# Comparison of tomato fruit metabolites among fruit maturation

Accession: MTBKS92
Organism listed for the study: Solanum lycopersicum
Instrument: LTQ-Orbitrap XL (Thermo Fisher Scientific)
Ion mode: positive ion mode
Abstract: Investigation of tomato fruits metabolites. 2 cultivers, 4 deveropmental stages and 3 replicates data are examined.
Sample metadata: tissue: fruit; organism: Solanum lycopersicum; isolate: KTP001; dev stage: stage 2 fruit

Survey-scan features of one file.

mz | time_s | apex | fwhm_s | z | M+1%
102.091 | 12 | 7.5e5 | 9 | - | -
102.091 | 15 | 8.4e5 | 19 | - | -
195.088 | 19 | 3.6e5 | 8 | - | -
102.091 | 21 | 8.2e5 | 13 | - | -
102.091 | 30 | 7.4e5 | 9 | - | -
195.088 | 30 | 3.3e5 | 21 | - | -
158.003 | 32 | 3.9e5 | 8 | - | -
110.008 | 40 | 1.1e6 | 6 | - | -
151.034 | 40 | 6.1e5 | 8 | - | -
110.009 | 42 | 2.6e7 | 2 | 1 | 5
110.009 | 43 | 3.9e7 | 4 | 1 | 3
151.035 | 43 | 2.7e7 | 5 | 1 | 13
223.989 | 43 | 1.2e7 | 5 | 1 | 26
125.986 | 43 | 6.0e6 | 5 | 1 | 3
111.010 | 43 | 4.9e6 | 8 | 1 | 6
170.066 | 43 | 4.8e6 | 6 | 1 | 6
156.014 | 43 | 4.6e6 | 6 | 1 | 4
146.165 | 43 | 3.3e6 | 9 | 1 | 8
128.019 | 43 | 3.3e6 | 6 | 1 | 3
239.967 | 43 | 3.2e6 | 5 | 1 | 13
265.016 | 43 | 2.2e6 | 5 | 1 | 25
182.963 | 43 | 2.1e6 | 5 | - | -
198.940 | 43 | 2.1e6 | 5 | - | -
129.040 | 43 | 2.1e6 | 6 | 1 | 4
242.000 | 43 | 2.1e6 | 5 | 1 | 21
167.013 | 43 | 2.0e6 | 6 | - | -
114.988 | 43 | 1.8e6 | 6 | 1 | 12
200.973 | 43 | 1.4e6 | 5 | 1 | 25
132.998 | 43 | 1.1e6 | 6 | 1 | 13
268.948 | 43 | 1.1e6 | 5 | - | -
243.020 | 43 | 9.9e5 | 5 | 1 | 23
382.928 | 43 | 9.6e5 | 5 | - | -
105.003 | 43 | 8.1e5 | 6 | 1 | 15
171.992 | 43 | 8.0e5 | 6 | - | -
157.015 | 43 | 6.6e5 | 5 | - | -
410.923 | 43 | 6.2e5 | 5 | 1 | 42
284.047 | 43 | 6.1e5 | 5 | 1 | 28
171.067 | 43 | 6.1e5 | 5 | 1 | 16
383.929 | 43 | 5.8e5 | 5 | - | -
384.926 | 43 | 5.7e5 | 5 | - | -
183.963 | 43 | 5.7e5 | 5 | - | -
184.960 | 43 | 5.3e5 | 5 | - | -
130.965 | 43 | 4.9e5 | 5 | - | -
312.920 | 43 | 4.9e5 | 5 | - | -
169.046 | 43 | 4.6e5 | 5 | - | -
129.020 | 43 | 4.4e5 | 6 | - | -
269.949 | 43 | 4.3e5 | 5 | - | -
270.945 | 43 | 4.1e5 | 5 | 1 | 20
216.951 | 43 | 4.0e5 | 5 | - | -
175.045 | 43 | 3.4e5 | 6 | - | -
102.034 | 43 | 3.2e5 | 6 | - | -
129.139 | 43 | 3.2e5 | 9 | - | -
258.998 | 43 | 3.0e5 | 5 | - | -
147.050 | 43 | 3.0e5 | 6 | - | -
122.537 | 43 | 3.0e5 | 6 | - | -
337.969 | 43 | 2.9e5 | 5 | 1 | 24
309.974 | 43 | 2.7e5 | 5 | - | -
249.045 | 43 | 2.6e5 | 6 | - | -
102.970 | 43 | 2.6e5 | 5 | - | -
160.181 | 43 | 2.6e5 | 11 | - | -
145.017 | 43 | 2.6e5 | 5 | - | -
227.984 | 43 | 2.6e5 | 5 | - | -
186.044 | 43 | 2.6e5 | 6 | - | -
296.943 | 43 | 2.5e5 | 5 | - | -
111.010 | 45 | 4.8e6 | 5 | 1 | 6
130.086 | 45 | 1.1e6 | 6 | - | -
147.113 | 46 | 3.5e6 | 5 | - | -
156.077 | 46 | 7.7e5 | 12 | - | -
112.087 | 46 | 6.6e5 | 8 | - | -
203.223 | 47 | 4.9e5 | 5 | - | -
124.923 | 49 | 1.9e6 | 5 | - | -
174.896 | 49 | 7.4e5 | 4 | - | -
256.982 | 50 | 5.0e6 | 5 | - | -
222.988 | 50 | 5.0e6 | 5 | - | -
208.973 | 50 | 1.6e6 | 5 | - | -
147.076 | 50 | 1.0e6 | 4 | - | -
189.160 | 50 | 9.8e5 | 5 | - | -
209.957 | 50 | 9.3e5 | 5 | - | -
224.986 | 50 | 7.3e5 | 7 | - | -
273.136 | 50 | 2.7e5 | 7 | - | -
185.032 | 51 | 5.2e6 | 4 | 1 | 5
167.022 | 51 | 2.0e6 | 5 | - | -
175.119 | 51 | 1.8e6 | 6 | 1 | 9
296.066 | 51 | 1.0e6 | 6 | - | -
171.017 | 51 | 7.2e5 | 5 | - | -
168.006 | 51 | 5.9e5 | 5 | - | -
164.074 | 51 | 5.5e5 | 10 | - | -
219.027 | 52 | 2.5e7 | 6 | 1 | 6
148.060 | 52 | 2.4e6 | 4 | - | -
543.132 | 52 | 7.6e5 | 16 | 1 | 17
120.066 | 52 | 6.2e5 | 4 | - | -
142.027 | 52 | 3.7e5 | 5 | - | -
203.053 | 52 | 3.3e5 | 6 | - | -
104.107 | 53 | 1.4e7 | 7 | 1 | 8
130.050 | 53 | 8.0e6 | 5 | - | -
282.087 | 53 | 4.4e5 | 5 | - | -
104.071 | 55 | 3.1e7 | 6 | 1 | 6
381.079 | 55 | 1.5e7 | 5 | 1 | 14
258.110 | 55 | 7.2e5 | 11 | 1 | 6
116.071 | 55 | 6.7e5 | 6 | - | -
723.196 | 55 | 6.6e5 | 5 | - | -
476.161 | 55 | 4.2e5 | 6 | - | -
490.177 | 55 | 3.7e5 | 5 | - | -
446.187 | 55 | 3.3e5 | 5 | - | -
191.103 | 55 | 2.8e5 | 5 | - | -
286.092 | 55 | 2.8e5 | 5 | - | -
101.071 | 55 | 2.7e5 | 11 | - | -
134.081 | 55 | 2.7e5 | 6 | - | -
147.076 | 56 | 2.0e7 | 8 | 1 | 0
138.055 | 56 | 1.6e7 | 5 | 1 | 6
134.045 | 56 | 1.9e6 | 6 | - | -
189.123 | 56 | 1.5e6 | 3 | 1 | 10
133.061 | 56 | 1.3e6 | 6 | 1 | 6
145.050 | 56 | 1.1e6 | 6 | 1 | 9
325.113 | 56 | 1.0e6 | 19 | - | -
127.039 | 56 | 7.6e5 | 20 | 1 | 5
256.082 | 56 | 6.7e5 | 3 | - | -
573.106 | 56 | 6.0e5 | 10 | 1 | 25
161.092 | 56 | 5.3e5 | 5 | - | -
131.118 | 56 | 5.2e5 | 3 | - | -
112.051 | 56 | 4.9e5 | 3 | - | -
124.039 | 56 | 4.6e5 | 3 | - | -
175.108 | 56 | 4.5e5 | 3 | - | -
244.093 | 56 | 3.5e5 | 3 | - | -
170.081 | 56 | 2.6e5 | 5 | - | -
460.203 | 56 | 2.6e5 | 3 | - | -
230.990 | 57 | 3.2e7 | 9 | 1 | 7
308.091 | 57 | 6.9e6 | 5 | 1 | 11
148.060 | 57 | 5.5e6 | 11 | 1 | 5
120.066 | 57 | 1.5e6 | 10 | 1 | 6
348.070 | 57 | 1.4e6 | 5 | 1 | 12
175.024 | 57 | 1.3e6 | 8 | - | -
130.086 | 57 | 1.1e6 | 5 | - | -
163.060 | 57 | 1.1e6 | 23 | 1 | 6
119.090 | 57 | 7.2e5 | 5 | - | -
179.049 | 57 | 7.0e5 | 5 | - | -
361.053 | 57 | 5.6e5 | 9 | - | -
423.017 | 57 | 5.0e5 | 8 | 1 | 15
310.113 | 57 | 3.5e5 | 3 | - | -
184.073 | 57 | 3.3e5 | 11 | - | -
133.032 | 57 | 3.1e5 | 7 | - | -
182.081 | 58 | 7.9e6 | 5 | 1 | 10
165.055 | 58 | 2.8e6 | 6 | 1 | 7
102.055 | 58 | 1.2e6 | 12 | - | -
130.050 | 59 | 1.4e7 | 10 | 1 | 5
133.061 | 59 | 1.8e6 | 7 | 1 | 4
148.080 | 59 | 1.1e6 | 11 | - | -
145.050 | 59 | 9.6e5 | 6 | - | -
136.076 | 59 | 8.1e5 | 6 | 1 | 10
106.050 | 59 | 6.1e5 | 14 | - | -
116.034 | 59 | 5.7e5 | 14 | - | -
215.016 | 59 | 4.1e5 | 11 | - | -
147.076 | 60 | 1.9e7 | 8 | 1 | 0
118.086 | 60 | 4.7e6 | 10 | - | -
132.102 | 60 | 1.1e6 | 3 | - | -
460.973 | 60 | 8.9e5 | 8 | 1 | 12
587.094 | 60 | 4.1e5 | 13 | 1 | 23
104.071 | 61 | 9.7e6 | 7 | - | -
268.946 | 61 | 1.2e6 | 10 | 1 | 6
130.050 | 64 | 6.8e6 | 5 | - | -
145.050 | 65 | 7.8e5 | 14 | - | -
343.123 | 65 | 3.1e5 | 17 | 1 | 15
132.102 | 66 | 7.5e6 | 7 | - | -
360.150 | 66 | 8.4e5 | 19 | 1 | 12
180.087 | 71 | 6.7e5 | 25 | 1 | 7
132.102 | 72 | 3.5e6 | 6 | - | -
340.124 | 72 | 2.7e5 | 9 | - | -
102.091 | 73 | 7.0e5 | 22 | - | -
198.097 | 73 | 5.9e5 | 19 | - | -
177.039 | 73 | 5.8e5 | 7 | 1 | 6
129.018 | 76 | 5.7e5 | 4 | - | -
308.091 | 77 | 9.3e6 | 6 | 1 | 10
175.024 | 77 | 8.6e6 | 6 | 1 | 7
348.070 | 77 | 2.0e6 | 6 | 1 | 10
147.029 | 77 | 1.6e6 | 4 | 1 | 5
157.013 | 77 | 1.0e6 | 5 | - | -
179.049 | 77 | 9.4e5 | 6 | - | -
139.003 | 77 | 5.4e5 | 6 | - | -
133.032 | 77 | 4.9e5 | 6 | - | -
189.123 | 77 | 4.0e5 | 5 | 1 | 6
385.061 | 77 | 2.6e5 | 4 | - | -
210.061 | 78 | 1.5e7 | 8 | 1 | 7
193.034 | 78 | 1.1e7 | 5 | 1 | 7
322.077 | 78 | 6.1e5 | 5 | 1 | 13
402.088 | 78 | 4.2e5 | 8 | 1 | 7
170.081 | 78 | 4.1e5 | 5 | - | -
124.039 | 78 | 3.2e5 | 6 | - | -
130.050 | 80 | 5.7e6 | 6 | 1 | 6
195.088 | 80 | 3.4e5 | 17 | - | -
132.102 | 81 | 1.1e7 | 5 | - | -
409.019 | 81 | 3.9e5 | 13 | 1 | 11
438.981 | 81 | 3.2e5 | 11 | 1 | 17
132.102 | 84 | 4.6e7 | 5 | 1 | 7
133.105 | 84 | 2.6e6 | 4 | 1 | 4
324.129 | 85 | 8.8e5 | 10 | 1 | 12
165.055 | 86 | 3.2e6 | 4 | 1 | 17
132.102 | 87 | 4.9e7 | 10 | 1 | 6
182.081 | 88 | 1.6e7 | 8 | 1 | 10
165.055 | 88 | 5.1e6 | 6 | 1 | 10
136.076 | 88 | 1.9e6 | 8 | 1 | 9
147.044 | 89 | 3.1e5 | 7 | - | -
121.065 | 89 | 2.9e5 | 5 | - | -
132.099 | 91 | 5.2e5 | 5 | - | -
132.105 | 91 | 4.6e5 | 10 | - | -
176.092 | 92 | 6.1e5 | 9 | 1 | 6
294.118 | 92 | 3.3e5 | 7 | 1 | 11
121.065 | 93 | 6.7e5 | 8 | 1 | 9
193.034 | 93 | 3.2e5 | 23 | - | -
138.091 | 94 | 3.7e5 | 9 | 1 | 8
102.091 | 96 | 8.0e5 | 20 | - | -
130.050 | 96 | 6.3e5 | 13 | - | -
136.062 | 97 | 5.8e5 | 8 | 1 | 4
268.104 | 98 | 4.5e6 | 8 | 1 | 11
195.088 | 98 | 3.2e5 | 19 | - | -
152.057 | 105 | 8.4e5 | 6 | 1 | 6
102.091 | 105 | 8.0e5 | 10 | - | -
284.099 | 109 | 1.1e6 | 12 | 1 | 11
195.088 | 109 | 3.4e5 | 12 | - | -
168.088 | 112 | 3.6e5 | 11 | 1 | 6
127.039 | 112 | 3.1e5 | 18 | - | -
145.050 | 115 | 4.0e5 | 16 | - | -
325.113 | 118 | 3.1e5 | 18 | 1 | 13
132.102 | 120 | 1.1e6 | 36 | - | -
102.091 | 120 | 8.3e5 | 65 | - | -
130.050 | 120 | 4.9e5 | 18 | - | -
452.176 | 120 | 4.9e5 | 13 | 1 | 19
145.050 | 121 | 3.6e5 | 9 | - | -
160.076 | 123 | 2.8e5 | 34 | - | -
145.050 | 133 | 3.7e5 | 9 | - | -
207.050 | 133 | 3.1e5 | 21 | - | -
195.088 | 135 | 3.5e5 | 57 | - | -
160.076 | 138 | 1.4e6 | 9 | - | -
130.050 | 138 | 4.5e5 | 73 | - | -
166.086 | 139 | 1.1e6 | 6 | - | -
120.081 | 139 | 4.6e5 | 6 | - | -
127.039 | 139 | 3.5e5 | 52 | - | -
166.086 | 143 | 7.5e6 | 4 | - | -
120.081 | 143 | 3.2e6 | 4 | - | -
160.076 | 144 | 1.9e6 | 10 | 1 | 10
177.102 | 144 | 8.8e5 | 19 | 1 | 11
166.086 | 145 | 3.2e7 | 5 | 1 | 7
120.081 | 145 | 9.0e6 | 4 | - | -
149.060 | 148 | 5.9e5 | 6 | - | -
166.084 | 150 | 9.8e5 | 13 | 1 | 10
166.091 | 150 | 4.4e5 | 9 | 1 | 8
131.049 | 150 | 3.2e5 | 8 | 1 | 12
120.081 | 152 | 2.1e7 | 8 | 1 | 0
166.086 | 153 | 5.6e7 | 12 | 1 | 0
121.084 | 153 | 2.0e6 | 8 | 1 | 4
103.054 | 153 | 3.4e5 | 9 | 1 | 9
120.081 | 154 | 2.3e7 | 11 | 1 | 0
167.090 | 154 | 5.6e6 | 14 | 1 | 4
149.060 | 154 | 9.1e5 | 9 | 1 | 9
331.165 | 154 | 2.7e5 | 13 | 1 | 22
166.079 | 157 | 2.6e5 | 10 | - | -
120.081 | 158 | 1.6e7 | 5 | 1 | 12
145.050 | 158 | 3.3e5 | 11 | - | -
166.086 | 161 | 2.7e7 | 8 | - | -
132.102 | 161 | 7.1e5 | 27 | - | -
209.128 | 165 | 4.0e5 | 15 | 1 | 10
199.096 | 166 | 2.6e5 | 14 | 1 | 12
145.050 | 175 | 3.3e5 | 16 | - | -
180.087 | 182 | 2.7e5 | 143 | - | -
195.088 | 185 | 3.6e5 | 12 | - | -
127.039 | 185 | 3.3e5 | 33 | - | -
132.102 | 190 | 6.5e5 | 29 | - | -
195.088 | 194 | 3.8e5 | 19 | - | -
220.118 | 208 | 6.5e5 | 24 | - | -
145.050 | 208 | 3.5e5 | 12 | - | -
102.091 | 210 | 7.4e5 | 5 | - | -
195.088 | 212 | 3.5e5 | 10 | - | -
171.149 | 213 | 3.5e5 | 227 | - | -
102.091 | 215 | 7.9e5 | 7 | - | -
105.070 | 217 | 3.7e5 | 12 | 1 | 10
158.003 | 217 | 3.4e5 | 456 | - | -
122.096 | 220 | 4.4e5 | 19 | 1 | 8
127.039 | 222 | 3.4e5 | 31 | - | -
132.102 | 226 | 3.7e5 | 68 | - | -
145.050 | 238 | 3.5e5 | 31 | - | -
130.050 | 240 | 3.3e5 | 144 | - | -
102.091 | 242 | 8.1e5 | 13 | - | -
102.091 | 252 | 8.4e5 | 27 | - | -
127.039 | 257 | 3.0e5 | 64 | - | -
102.091 | 271 | 8.4e5 | 15 | - | -
195.088 | 276 | 3.5e5 | 23 | - | -
102.091 | 289 | 8.9e5 | 9 | - | -
220.118 | 293 | 2.9e5 | 17 | 1 | 10
382.171 | 297 | 4.1e5 | 21 | 1 | 17
102.091 | 299 | 8.9e5 | 13 | - | -
145.050 | 299 | 3.3e5 | 49 | - | -
102.091 | 308 | 8.9e5 | 11 | - | -
171.149 | 318 | 3.6e5 | 47 | - | -
102.091 | 319 | 9.0e5 | 23 | - | -
188.071 | 330 | 4.8e5 | 5 | - | -
188.071 | 335 | 4.4e6 | 6 | - | -
102.091 | 335 | 8.2e5 | 21 | - | -
189.074 | 338 | 9.4e5 | 6 | 1 | 7
284.197 | 338 | 9.1e5 | 44 | 1 | 16
189.074 | 345 | 1.4e6 | 15 | - | -
205.097 | 347 | 1.4e7 | 19 | 1 | 12
188.071 | 347 | 1.2e7 | 19 | 1 | 12
409.187 | 347 | 8.2e5 | 15 | 1 | 27
146.060 | 347 | 4.5e5 | 16 | 1 | 10
102.091 | 356 | 7.4e5 | 9 | - | -
171.149 | 359 | 3.3e5 | 12 | - | -
195.088 | 367 | 3.4e5 | 39 | - | -
130.050 | 367 | 2.9e5 | 16 | - | -
446.250 | 373 | 4.5e5 | 27 | 1 | 22
240.171 | 380 | 4.0e5 | 17 | 1 | 15
144.081 | 391 | 5.4e5 | 6 | - | -
102.091 | 398 | 9.7e5 | 19 | - | -
144.081 | 400 | 3.6e6 | 7 | 1 | 13
161.107 | 400 | 1.6e6 | 7 | 1 | 12
195.088 | 401 | 3.8e5 | 25 | - | -
144.081 | 405 | 4.4e6 | 9 | 1 | 0
161.107 | 405 | 1.6e6 | 9 | - | -
171.149 | 407 | 3.3e5 | 64 | - | -
144.081 | 408 | 3.4e6 | 6 | 1 | 1
422.202 | 408 | 2.7e5 | 25 | 1 | 21
265.155 | 413 | 4.0e5 | 17 | 1 | 12
195.088 | 413 | 3.3e5 | 11 | - | -
298.097 | 415 | 5.5e5 | 12 | 1 | 15
102.091 | 418 | 9.3e5 | 31 | - | -
254.186 | 431 | 1.3e6 | 16 | 1 | 14
195.088 | 433 | 3.5e5 | 56 | - | -
130.050 | 433 | 2.6e5 | 18 | - | -
309.144 | 440 | 5.9e5 | 16 | 1 | 14
102.091 | 442 | 9.5e5 | 14 | - | -
401.114 | 454 | 2.5e5 | 18 | 1 | 15
416.239 | 461 | 1.2e6 | 21 | 1 | 20
346.150 | 472 | 3.4e5 | 18 | 1 | 14
372.213 | 476 | 4.0e5 | 15 | 1 | 19
102.091 | 481 | 9.6e5 | 9 | - | -
130.050 | 481 | 2.8e5 | 62 | - | -
102.091 | 485 | 9.9e5 | 9 | - | -
102.091 | 494 | 9.2e5 | 9 | - | -
102.091 | 500 | 9.8e5 | 10 | - | -
450.197 | 508 | 3.5e5 | 15 | 1 | 18
195.088 | 519 | 3.7e5 | 30 | - | -
210.160 | 521 | 5.9e5 | 12 | 1 | 15
165.055 | 522 | 4.5e5 | 8 | - | -
265.143 | 524 | 8.0e5 | 13 | 1 | 16
462.233 | 524 | 5.3e5 | 13 | 1 | 23
445.207 | 524 | 4.4e5 | 13 | 1 | 24
427.196 | 524 | 4.1e5 | 13 | 1 | 27
102.091 | 527 | 1.0e6 | 26 | - | -
147.044 | 527 | 2.9e5 | 12 | - | -
344.134 | 531 | 5.7e6 | 16 | 1 | 17
165.055 | 531 | 6.6e5 | 8 | 1 | 9
195.088 | 535 | 3.5e5 | 25 | - | -
293.150 | 543 | 6.3e6 | 16 | 1 | 16
102.091 | 544 | 1.0e6 | 19 | - | -
171.149 | 553 | 3.7e5 | 212 | - | -
195.088 | 554 | 3.6e5 | 37 | - | -
102.091 | 566 | 1.0e6 | 22 | - | -
265.155 | 573 | 1.8e6 | 14 | 1 | 15
319.151 | 586 | 2.8e5 | 15 | 1 | 15
195.088 | 589 | 3.7e5 | 19 | - | -
102.091 | 591 | 1.1e6 | 15 | - | -
209.117 | 595 | 1.2e6 | 8 | - | -
102.091 | 597 | 1.0e6 | 11 | - | -
209.117 | 604 | 2.2e6 | 13 | 1 | 12
406.207 | 606 | 1.5e6 | 17 | 1 | 17
163.039 | 609 | 1.8e6 | 15 | - | -
102.091 | 614 | 1.0e6 | 8 | - | -
420.186 | 617 | 1.4e6 | 12 | 1 | 21
626.229 | 617 | 2.9e5 | 14 | 1 | 28
102.091 | 618 | 1.0e6 | 15 | - | -
355.102 | 619 | 1.2e7 | 18 | 1 | 18
163.039 | 619 | 3.9e6 | 17 | 1 | 11
372.129 | 619 | 1.0e6 | 15 | 1 | 18
726.224 | 619 | 3.2e5 | 13 | 1 | 32
163.039 | 624 | 2.6e6 | 6 | 1 | 16
438.233 | 626 | 3.9e5 | 11 | 1 | 22
276.181 | 626 | 2.5e5 | 13 | 1 | 12
323.160 | 632 | 1.9e6 | 12 | 1 | 19
209.117 | 634 | 3.6e5 | 14 | 1 | 11
195.088 | 634 | 3.3e5 | 38 | - | -
102.091 | 638 | 1.1e6 | 11 | - | -
102.091 | 644 | 1.1e6 | 15 | - | -
130.050 | 644 | 2.6e5 | 525 | - | -
195.088 | 651 | 3.7e5 | 93 | - | -
102.091 | 659 | 1.0e6 | 13 | - | -
445.182 | 661 | 3.1e5 | 13 | 1 | 23
276.180 | 663 | 3.0e5 | 13 | 1 | 16
168.654 | 668 | 4.9e5 | 5 | 2 | 30
225.076 | 668 | 2.6e5 | 13 | 1 | 11
177.167 | 670 | 5.4e5 | 7 | 2 | 20
168.654 | 672 | 6.5e5 | 11 | 2 | 22
353.327 | 672 | 4.6e5 | 14 | 1 | 21
160.141 | 672 | 3.3e5 | 14 | 2 | 22
203.223 | 672 | 2.6e5 | 13 | - | -
387.201 | 673 | 4.9e5 | 16 | 1 | 22
195.065 | 673 | 2.9e5 | 14 | 1 | 11
163.039 | 675 | 2.8e5 | 7 | - | -
372.129 | 679 | 3.3e5 | 15 | 1 | 18
355.102 | 681 | 7.0e5 | 15 | 1 | 20
227.128 | 686 | 1.5e6 | 15 | 1 | 12
406.207 | 686 | 1.3e6 | 22 | 1 | 19
389.181 | 686 | 3.9e5 | 13 | 1 | 24
